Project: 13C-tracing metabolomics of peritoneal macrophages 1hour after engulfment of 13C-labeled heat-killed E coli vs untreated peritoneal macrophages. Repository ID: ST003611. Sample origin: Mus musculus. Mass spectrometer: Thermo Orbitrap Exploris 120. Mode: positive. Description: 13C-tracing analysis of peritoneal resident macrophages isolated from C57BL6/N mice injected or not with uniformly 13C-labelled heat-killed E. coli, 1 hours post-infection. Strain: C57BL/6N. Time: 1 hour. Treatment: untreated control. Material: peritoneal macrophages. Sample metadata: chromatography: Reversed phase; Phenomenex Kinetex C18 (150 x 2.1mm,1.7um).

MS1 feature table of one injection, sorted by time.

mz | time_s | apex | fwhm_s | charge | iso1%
441.330 | 152 | 1.5e5 | 2 | - | -
580.416 | 152 | 1.1e5 | 3 | - | -
825.556 | 152 | 8.8e4 | 2 | - | -
353.294 | 152 | 7.7e4 | 15 | - | -
378.321 | 153 | 1.1e6 | 2 | 1 | 23
128.118 | 153 | 1.1e6 | 2 | 1 | 6
126.103 | 153 | 9.0e5 | 2 | - | -
111.092 | 153 | 7.9e5 | 2 | - | -
112.087 | 153 | 5.6e5 | 2 | - | -
163.098 | 153 | 4.0e5 | 1 | - | -
383.277 | 153 | 3.7e5 | 2 | 1 | 18
165.113 | 153 | 2.5e5 | 1 | - | -
167.129 | 153 | 2.5e5 | 1 | - | -
161.082 | 153 | 1.9e5 | 2 | - | -
140.118 | 153 | 1.6e5 | 2 | - | -
421.794 | 153 | 1.6e5 | 2 | 2 | 57
169.145 | 153 | 1.5e5 | 2 | - | -
406.353 | 153 | 1.3e5 | 2 | - | -
820.601 | 153 | 1.1e5 | 1 | - | -
114.103 | 153 | 9.8e4 | 3 | - | -
311.219 | 153 | 9.2e4 | 1 | - | -
181.145 | 153 | 9.0e4 | 2 | - | -
190.109 | 153 | 7.9e4 | 2 | - | -
202.109 | 153 | 7.8e4 | 1 | - | -
153.113 | 153 | 5.4e5 | 1 | - | -
790.538 | 153 | 3.6e5 | 17 | 1 | 56
151.098 | 153 | 2.9e5 | 1 | - | -
99.092 | 153 | 2.8e5 | 2 | - | -
113.108 | 153 | 2.6e5 | 1 | - | -
155.129 | 153 | 2.4e5 | 2 | - | -
138.103 | 153 | 2.2e5 | 2 | - | -
70.065 | 153 | 2.0e5 | 2 | - | -
149.082 | 153 | 1.6e5 | 1 | - | -
142.098 | 153 | 1.2e5 | 3 | - | -
119.082 | 153 | 1.1e5 | 2 | - | -
142.134 | 153 | 6.8e4 | 3 | - | -
909.547 | 153 | 5.7e4 | 12 | - | -
776.575 | 153 | 1.4e5 | 1 | - | -
781.529 | 153 | 1.4e5 | 2 | 1 | 44
706.592 | 153 | 9.3e4 | 21 | - | -
812.520 | 153 | 7.0e4 | 14 | - | -
748.580 | 153 | 6.8e4 | 10 | - | -
737.503 | 153 | 1.7e5 | 2 | 1 | 59
311.126 | 153 | 1.2e5 | 2 | - | -
111.522 | 154 | 1.5e5 | 1 | - | -
486.356 | 154 | 6.9e4 | 2 | - | -
383.101 | 154 | 2.3e5 | 2 | - | -
688.521 | 154 | 3.2e5 | 2 | 1 | 31
624.443 | 154 | 8.0e4 | 6 | - | -
530.325 | 154 | 6.3e4 | 3 | - | -
693.476 | 155 | 2.1e5 | 2 | 1 | 49
602.931 | 155 | 6.2e4 | 5 | - | -
644.495 | 155 | 3.9e5 | 2 | 1 | 38
649.450 | 155 | 2.8e5 | 2 | 1 | 40
407.436 | 155 | 1.3e5 | 2 | - | -
607.385 | 155 | 7.1e4 | 7 | - | -
496.421 | 155 | 7.0e4 | 3 | - | -
468.390 | 155 | 9.4e5 | 3 | 1 | 24
473.345 | 155 | 9.1e5 | 5 | 1 | 28
202.135 | 155 | 8.2e5 | 2 | 1 | 15
582.894 | 155 | 1.7e5 | 2 | 2 | 65
203.143 | 155 | 1.0e5 | 2 | - | -
201.127 | 155 | 1.0e5 | 2 | - | -
218.130 | 155 | 7.3e4 | 1 | - | -
470.852 | 155 | 7.0e4 | 3 | - | -
279.093 | 155 | 6.4e4 | 24 | - | -
793.594 | 155 | 5.8e4 | 14 | - | -
600.468 | 156 | 4.7e5 | 2 | 1 | 33
605.424 | 156 | 3.4e5 | 2 | 1 | 33
580.918 | 156 | 7.1e4 | 3 | - | -
585.371 | 156 | 6.5e4 | 2 | - | -
558.403 | 156 | 1.6e5 | 2 | 2 | 50
111.522 | 156 | 1.5e5 | 3 | - | -
86.060 | 156 | 6.4e4 | 2 | - | -
407.337 | 156 | 1.2e5 | 2 | - | -
195.123 | 156 | 1.1e5 | 2 | - | -
451.317 | 156 | 6.3e4 | 3 | - | -
128.118 | 156 | 1.2e6 | 2 | - | -
97.076 | 156 | 1.1e6 | 2 | - | -
101.071 | 156 | 1.1e6 | 2 | - | -
101.035 | 156 | 9.7e5 | 1 | - | -
112.087 | 156 | 7.0e5 | 2 | - | -
122.071 | 156 | 4.8e5 | 2 | - | -
163.098 | 156 | 3.9e5 | 3 | - | -
99.092 | 156 | 3.5e5 | 2 | - | -
151.098 | 156 | 2.9e5 | 1 | - | -
155.129 | 156 | 2.4e5 | 2 | - | -
560.881 | 156 | 2.2e5 | 2 | 2 | 57
452.395 | 156 | 2.0e5 | 2 | - | -
107.061 | 156 | 1.6e5 | 5 | - | -
125.071 | 156 | 1.2e5 | 5 | - | -
431.325 | 156 | 1.1e5 | 2 | - | -
108.068 | 156 | 6.6e4 | 6 | - | -
363.311 | 157 | 6.2e5 | 3 | 1 | 18
517.371 | 157 | 6.1e5 | 2 | 1 | 24
556.442 | 157 | 5.2e5 | 2 | 1 | 37
407.346 | 157 | 5.2e5 | 41 | - | -
561.398 | 157 | 4.6e5 | 2 | 1 | 31
408.368 | 157 | 4.1e5 | 3 | 1 | 25
770.510 | 157 | 2.8e5 | 15 | - | -
